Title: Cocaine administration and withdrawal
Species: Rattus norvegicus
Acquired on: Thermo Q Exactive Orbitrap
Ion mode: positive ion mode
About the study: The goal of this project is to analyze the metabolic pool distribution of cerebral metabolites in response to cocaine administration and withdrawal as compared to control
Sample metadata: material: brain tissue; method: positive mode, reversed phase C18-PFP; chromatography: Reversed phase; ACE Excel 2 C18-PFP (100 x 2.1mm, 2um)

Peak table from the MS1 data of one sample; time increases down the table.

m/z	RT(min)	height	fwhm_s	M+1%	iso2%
389.2	5.72	5.0e4	4	-	-
889.6	5.72	4.4e4	3	85	-
591.4	5.72	4.3e4	4	-	-
458.2	5.72	4.1e4	4	-	-
490.2	5.72	3.9e4	3	-	-
890.3	5.72	3.9e4	3	-	-
605.5	5.72	3.9e4	10	-	-
593.4	5.72	3.9e4	4	-	-
891.6	5.72	3.8e4	5	57	-
521.6	5.72	3.7e4	6	-	-
966.1	5.72	3.5e4	4	-	-
553.4	5.72	3.4e4	4	-	-
881.9	5.72	3.4e4	5	-	-
692.4	5.72	3.3e4	7	-	-
675.7	5.72	3.3e4	1	-	-
627.2	5.72	3.3e4	3	-	-
916.0	5.72	3.2e4	2	-	-
746.5	5.72	3.2e4	4	67	-
681.4	5.72	3.2e4	3	-	-
516.3	5.72	3.2e4	4	-	-
659.5	5.72	3.1e4	4	-	-
353.3	5.73	1.3e5	2	-	-
337.3	5.73	9.7e4	2	32	-
878.6	5.73	6.1e4	3	-	-
879.5	5.73	5.6e4	4	45	-
615.3	5.73	5.5e4	3	64	-
599.3	5.73	5.2e4	4	-	-
524.4	5.73	5.0e4	2	49	-
591.0	5.73	3.9e4	4	-	-
540.3	5.73	3.4e4	7	-	-
619.4	5.73	3.4e4	3	-	-
623.2	5.73	3.3e4	3	-	-
503.3	5.73	3.2e4	4	-	-
453.4	5.73	3.0e4	4	-	-
366.5	5.73	3.5e4	2	-	-
476.3	5.73	3.1e4	4	-	-
780.6	5.73	3.1e4	2	-	-
548.2	5.74	5.6e4	3	46	-
314.4	5.74	3.8e4	7	-	-
539.3	5.74	3.7e4	6	-	-
626.2	5.74	3.5e4	6	-	-
362.1	5.76	3.2e4	11	-	-
721.3	5.76	1.1e5	3	51	-
538.2	5.76	1.0e5	5	-	-
369.6	5.76	1.0e5	4	-	-
381.4	5.76	7.1e4	6	-	-
361.2	5.76	7.0e4	3	-	-
780.3	5.76	4.1e4	2	56	-
402.1	5.76	3.1e4	6	-	-
370.4	5.77	5.6e4	2	-	-
308.2	5.77	5.3e4	3	-	-
440.2	5.77	3.9e4	5	-	-
383.3	5.77	3.1e4	5	-	-
537.4	5.78	3.3e4	11	-	-
566.3	5.78	5.3e4	9	-	-
282.9	5.78	4.0e4	5	-	-
300.2	5.79	1.3e5	2	-	-
315.1	5.79	1.1e5	2	-	-
324.3	5.79	6.1e4	2	-	-
307.3	5.79	3.4e4	3	-	-
808.7	5.81	4.9e4	5	79	-
332.1	5.81	6.2e4	3	-	-
797.7	5.82	6.3e4	3	70	-
288.8	5.82	4.2e4	7	-	-
638.1	5.84	5.5e4	2	-	-
582.3	5.84	4.7e4	6	52	-
588.4	5.84	3.4e4	3	-	-
591.6	5.84	3.4e4	4	-	-
744.3	5.84	1.0e5	3	34	-
634.3	5.84	7.1e4	3	64	-
599.2	5.84	5.9e4	3	-	-
375.5	5.84	5.7e4	5	-	-
374.4	5.84	5.4e4	5	-	-
598.2	5.84	4.7e4	2	-	-
638.5	5.84	4.4e4	7	-	-
592.3	5.84	4.3e4	3	-	-
639.4	5.84	4.1e4	4	-	-
675.7	5.84	3.9e4	3	-	-
904.5	5.84	3.9e4	9	-	-
636.3	5.84	3.6e4	4	-	-
581.4	5.84	3.5e4	8	-	-
556.3	5.84	3.4e4	3	-	-
589.4	5.84	3.3e4	4	-	-
908.9	5.84	3.2e4	5	-	-
643.5	5.84	3.1e4	5	-	-
633.3	5.85	8.4e4	3	-	-
375.1	5.85	5.6e4	3	-	-
597.3	5.85	5.0e4	5	-	-
657.5	5.85	4.4e4	2	47	-
301.3	5.85	4.2e4	3	-	-
466.6	5.85	4.2e4	3	-	-
663.4	5.85	3.9e4	4	-	-
599.6	5.85	3.9e4	10	-	-
461.3	5.85	3.7e4	2	-	-
661.6	5.85	3.4e4	5	-	-
707.5	5.85	3.4e4	2	-	-
830.4	5.85	3.3e4	4	82	-
662.7	5.85	3.3e4	4	-	-
865.6	5.85	3.2e4	7	-	-
584.4	5.85	3.1e4	6	-	-
365.2	5.85	3.0e4	3	-	-
815.8	5.86	7.1e4	3	49	29
284.4	5.86	5.9e4	2	-	-
397.3	5.86	4.6e4	3	-	-
600.3	5.86	4.4e4	5	-	-
816.7	5.86	4.3e4	6	49	-
408.3	5.86	3.3e4	4	-	-
614.1	5.87	1.2e5	6	-	-
405.8	5.87	8.6e4	3	-	-
416.8	5.87	7.4e4	2	29	-
356.1	5.87	3.3e4	3	-	-
593.4	5.87	3.3e4	4	-	-
373.1	5.87	5.3e4	5	-	-
758.5	5.87	4.7e4	4	-	-
864.9	5.87	3.8e4	5	-	-
353.4	5.87	3.8e4	3	-	-
736.4	5.87	3.5e4	4	-	-
487.3	5.87	3.2e4	5	-	-
493.2	5.87	3.0e4	8	-	-
609.4	5.88	1.2e5	6	-	-
780.6	5.88	6.7e4	4	63	-
620.7	5.88	6.3e4	3	-	-
618.4	5.88	6.1e4	2	-	-
603.4	5.88	6.0e4	3	-	-
352.9	5.88	4.4e4	2	-	-
759.6	5.88	4.0e4	3	-	-
631.5	5.88	3.9e4	4	-	-
327.3	5.88	3.5e4	3	-	-
619.1	5.89	7.7e4	3	-	-
619.6	5.89	6.8e4	5	-	-
390.4	5.89	6.4e4	4	-	-
905.7	5.89	5.8e4	5	53	-
369.1	5.89	5.7e4	2	-	-
615.4	5.89	5.6e4	5	-	-
907.9	5.89	5.3e4	5	-	-
627.3	5.89	4.8e4	4	58	-
203.1	5.89	4.5e4	10	-	-
697.4	5.89	4.4e4	4	-	-
478.5	5.89	4.4e4	5	-	-
591.2	5.89	4.3e4	6	-	-
696.3	5.89	4.0e4	5	-	-
637.6	5.89	3.8e4	7	-	-
892.1	5.89	3.6e4	2	-	-
887.2	5.89	3.5e4	4	78	-
504.6	5.89	3.4e4	6	-	-
732.5	5.89	3.2e4	4	-	-
959.7	5.89	3.1e4	4	-	-
728.4	5.89	3.1e4	3	-	-
685.1	5.89	3.1e4	4	-	-
610.3	5.90	1.3e5	8	-	-
371.1	5.90	1.0e5	4	35	-
632.3	5.90	8.4e4	5	-	-
621.4	5.90	6.8e4	3	36	-
613.6	5.90	6.7e4	7	-	-
283.2	5.90	4.4e4	4	-	-
908.3	5.90	3.8e4	3	-	-
407.3	5.90	3.4e4	4	-	-
617.7	5.90	3.1e4	3	-	-
387.3	5.90	4.8e4	4	-	-
972.7	5.90	3.4e4	2	-	-
737.7	5.91	7.0e4	4	-	-
750.6	5.91	4.9e4	1	-	-
607.3	5.92	4.3e4	5	-	-
243.0	5.92	3.4e4	5	-	-
977.0	5.92	3.1e4	5	-	-
97.0	5.93	6.5e4	5	-	-
96.8	5.95	1.1e5	3	-	-
101.2	5.95	7.2e4	4	-	-
282.8	5.95	4.9e4	3	-	-
288.1	5.95	3.2e4	3	-	-
888.7	5.98	6.1e4	3	-	-
905.9	5.98	4.7e4	3	79	-
440.1	5.98	4.7e4	4	-	-
408.5	5.98	4.6e4	4	-	-
459.3	5.98	3.6e4	5	-	-
890.9	5.98	1.2e5	2	-	-
508.3	5.98	1.1e5	4	40	-
826.0	5.98	9.4e4	3	-	-
495.3	5.98	8.4e4	4	-	-
693.1	5.98	8.1e4	3	-	-
915.2	5.98	7.9e4	4	51	-
614.2	5.98	7.7e4	2	-	-
743.4	5.98	5.9e4	4	-	-
737.5	5.98	5.8e4	1	68	-
950.6	5.98	5.4e4	2	-	-
935.8	5.98	5.2e4	3	-	-
718.3	5.98	5.1e4	2	-	-
631.1	5.98	4.3e4	3	-	-
705.4	5.98	4.2e4	6	-	-
858.3	5.98	4.1e4	3	-	-
924.0	5.98	4.0e4	2	-	-
913.0	5.98	3.8e4	4	-	-
940.3	5.98	3.8e4	3	-	-
999.1	5.98	3.7e4	5	-	-
710.3	5.98	3.6e4	2	-	-
699.5	5.98	3.5e4	2	-	-
729.5	5.98	3.5e4	2	-	-
727.4	5.98	3.5e4	2	-	-
441.4	5.98	3.4e4	5	-	-
775.2	5.98	3.3e4	1	-	-
863.9	5.98	3.2e4	4	-	-
674.9	5.98	3.2e4	5	-	-
570.1	5.98	3.2e4	1	-	-
980.2	5.98	3.2e4	3	-	-
927.6	5.98	3.1e4	4	-	-
932.3	5.98	3.1e4	2	-	-
428.0	5.99	1.2e5	2	-	-
495.7	5.99	1.2e5	3	-	-
911.0	5.99	1.2e5	1	17	-
604.2	5.99	1.1e5	3	-	-
611.6	5.99	1.0e5	4	-	-
618.4	5.99	1.0e5	3	-	-
603.4	5.99	1.0e5	3	-	-
883.7	5.99	9.4e4	2	85	-
681.1	5.99	8.5e4	2	55	-
661.2	5.99	8.1e4	5	-	-
913.4	5.99	5.3e4	3	-	-
969.0	5.99	5.2e4	1	-	-
398.1	5.99	5.1e4	4	-	-
536.1	5.99	5.0e4	4	-	-
905.4	5.99	4.9e4	4	-	-
959.7	5.99	4.8e4	3	-	-
786.0	5.99	4.8e4	4	-	-
958.7	5.99	4.7e4	3	-	-
709.6	5.99	4.6e4	3	-	-
853.9	5.99	4.5e4	2	42	-
966.0	5.99	4.4e4	4	-	-
881.3	5.99	4.4e4	3	-	-
872.8	5.99	4.3e4	3	60	-
928.7	5.99	3.9e4	4	-	-
429.9	5.99	3.9e4	3	-	-
929.5	5.99	3.9e4	2	61	-
684.3	5.99	3.6e4	8	-	-
792.0	5.99	3.6e4	3	-	-
840.5	5.99	3.5e4	3	-	-
792.9	5.99	3.5e4	3	-	-
634.7	5.99	3.4e4	5	-	-
797.4	5.99	3.4e4	2	-	-
963.7	5.99	3.3e4	2	-	-
991.5	5.99	3.3e4	4	-	-
410.4	6.00	1.2e5	5	-	-
882.7	6.00	7.3e4	2	-	-
742.4	6.00	7.0e4	2	-	-
413.3	6.00	6.8e4	3	-	-
879.3	6.00	4.5e4	4	88	-
497.4	6.00	4.4e4	3	-	-
712.3	6.00	4.4e4	3	42	-
530.1	6.00	4.2e4	5	-	-
878.2	6.00	4.1e4	3	-	-
955.1	6.00	4.0e4	3	-	-
773.5	6.00	3.8e4	4	-	-
961.4	6.00	3.4e4	3	-	-
698.4	6.00	3.3e4	7	-	-
745.5	6.00	3.2e4	4	-	-
780.6	6.00	3.1e4	2	-	-
849.0	6.00	3.1e4	3	-	-
535.5	6.01	7.1e4	3	-	-
453.2	6.01	6.6e4	3	-	-
533.7	6.01	6.6e4	2	-	-
746.5	6.01	5.5e4	2	-	-
784.8	6.01	4.9e4	3	-	-
677.9	6.01	4.8e4	5	-	-
786.9	6.01	4.1e4	2	-	-
816.0	6.01	3.7e4	2	-	-
316.8	6.01	3.7e4	3	-	-
659.8	6.01	3.6e4	4	-	-
532.9	6.01	3.6e4	2	-	-
422.3	6.01	3.5e4	6	-	-
876.5	6.01	3.4e4	3	-	-
964.4	6.01	3.2e4	5	-	-
754.4	6.01	3.1e4	2	-	-
643.0	6.01	3.1e4	5	-	-
763.8	6.01	3.1e4	3	-	-
274.8	6.01	7.3e4	2	-	-
334.8	6.01	6.5e4	2	37	-
282.1	6.01	5.8e4	5	-	-
496.9	6.01	4.8e4	4	-	-
273.0	6.01	4.4e4	3	-	-
536.8	6.01	4.4e4	5	-	-
483.1	6.01	4.1e4	1	-	-
573.8	6.01	4.0e4	2	-	-
302.7	6.01	3.8e4	3	-	-
260.9	6.01	3.5e4	5	-	-
960.5	6.01	3.1e4	4	-	-
672.5	6.01	3.1e4	3	69	-
288.7	6.02	8.1e4	3	-	-
242.8	6.02	6.1e4	2	-	-
203.2	6.02	5.7e4	6	-	-
300.3	6.02	5.6e4	15	-	-
274.2	6.02	5.6e4	3	-	-
262.9	6.02	5.2e4	4	-	-
260.6	6.02	5.1e4	3	-	-
271.0	6.02	4.8e4	7	-	-
314.0	6.02	4.6e4	5	-	-
249.2	6.02	4.4e4	2	-	-
528.3	6.02	3.7e4	3	-	-
564.0	6.02	3.6e4	3	-	-
129.2	6.02	3.5e4	5	-	-
315.8	6.02	3.4e4	2	-	-
356.8	6.02	3.2e4	3	-	-
312.0	6.02	3.2e4	3	-	-
385.0	6.02	3.2e4	3	-	-
577.3	6.02	3.2e4	3	-	-
593.7	6.03	3.5e4	2	-	-
313.0	6.03	3.5e4	4	-	-
382.9	6.03	3.4e4	3	-	-
581.6	6.04	3.2e4	2	-	-
97.0	6.05	6.7e4	2	-	-
610.3	6.07	1.3e5	14	-	-
376.1	6.07	5.1e4	14	-	-
486.9	6.07	3.8e4	3	-	-
409.1	6.08	1.3e5	2	-	-
609.4	6.08	1.2e5	14	-	-
486.1	6.08	4.7e4	2	-	-
378.4	6.08	3.3e4	6	-	-
313.1	6.10	3.1e4	19	-	-
728.2	6.10	6.2e4	4	52	-
254.9	6.10	5.8e4	18	-	-
96.9	6.12	1.2e5	3	-	-
632.2	6.13	4.0e4	4	-	-
633.2	6.13	3.8e4	3	-	-
234.0	6.13	3.7e4	37	-	-
642.3	6.13	3.3e4	10	-	-
660.3	6.13	1.2e5	4	46	-
612.2	6.13	1.1e5	3	45	26
607.6	6.13	1.1e5	8	-	-
410.9	6.13	1.0e5	3	-	-
658.3	6.13	9.6e4	3	54	-
659.4	6.13	7.9e4	4	-	-
606.3	6.13	6.3e4	16	-	-
594.3	6.13	6.2e4	11	-	-
412.1	6.13	5.9e4	4	-	-
413.0	6.13	5.8e4	3	-	-
279.2	6.13	5.5e4	22	-	-
393.2	6.13	5.4e4	3	-	-
419.1	6.13	4.9e4	6	-	-
483.9	6.13	4.9e4	4	-	-
414.9	6.13	4.5e4	3	-	-
662.4	6.13	4.3e4	3	-	-
595.3	6.13	4.1e4	7	-	-
640.3	6.13	4.1e4	7	-	-
312.5	6.13	3.8e4	3	-	-
654.3	6.13	3.8e4	4	-	-
519.3	6.13	3.5e4	2	-	-
520.2	6.13	3.4e4	2	-	-
727.6	6.13	3.4e4	5	-	-
592.4	6.13	3.3e4	7	-	-
657.6	6.13	3.3e4	3	-	-
489.4	6.13	3.2e4	3	49	-
492.2	6.13	3.2e4	4	-	-
695.7	6.13	3.2e4	3	-	-
615.4	6.13	3.1e4	4	55	-
434.3	6.13	3.1e4	5	-	-
485.2	6.13	3.1e4	2	-	-
591.3	6.13	3.1e4	7	-	-
601.3	6.13	3.0e4	7	-	-
494.5	6.13	3.0e4	2	-	-
738.0	6.13	3.0e4	4	-	-
600.3	6.13	3.0e4	12	-	-
403.0	6.14	4.2e4	3	-	-
663.4	6.14	4.0e4	3	-	-
664.4	6.14	3.4e4	4	67	-
904.5	6.14	3.3e4	14	-	-
641.8	6.14	3.1e4	15	-	-
756.4	6.15	3.2e4	4	-	-
532.1	6.16	6.9e4	4	45	-
602.4	6.18	5.8e4	15	-	-
625.8	6.18	3.5e4	4	-	-
268.7	6.19	1.0e5	17	-	-
155.1	6.22	9.3e4	17	-	-
251.1	6.22	7.8e4	16	-	-
423.1	6.22	5.5e4	4	-	-
186.9	6.22	1.4e5	17	-	-
636.2	6.22	7.1e4	5	54	-
314.2	6.22	5.2e4	6	-	-
300.6	6.22	5.0e4	9	-	-
288.1	6.22	4.0e4	6	-	-
141.2	6.23	1.4e5	16	-	-
684.0	6.23	3.8e4	3	54	-
700.2	6.24	7.2e4	3	58	18
101.2	6.26	7.5e4	5	-	-
268.1	6.26	4.8e4	11	-	-
175.0	6.26	1.1e5	3	-	-
200.9	6.26	7.7e4	6	-	-
208.8	6.26	7.0e4	4	-	-
297.0	6.26	3.5e4	8	-	-
328.5	6.26	3.2e4	3	-	-
212.0	6.27	6.1e4	5	-	-
953.1	6.27	3.8e4	2	73	-
247.0	6.27	3.1e4	5	-	-
116.2	6.28	1.4e5	7	-	-
212.8	6.28	7.8e4	10	25	-
220.1	6.28	4.6e4	8	-	-
524.2	6.28	3.7e4	3	-	-
218.1	6.28	3.3e4	19	-	-
304.1	6.28	3.2e4	5	-	-
172.3	6.29	6.1e4	5	-	-
216.2	6.29	5.6e4	8	-	-
202.1	6.29	4.2e4	12	-	-
282.9	6.29	3.8e4	5	-	-
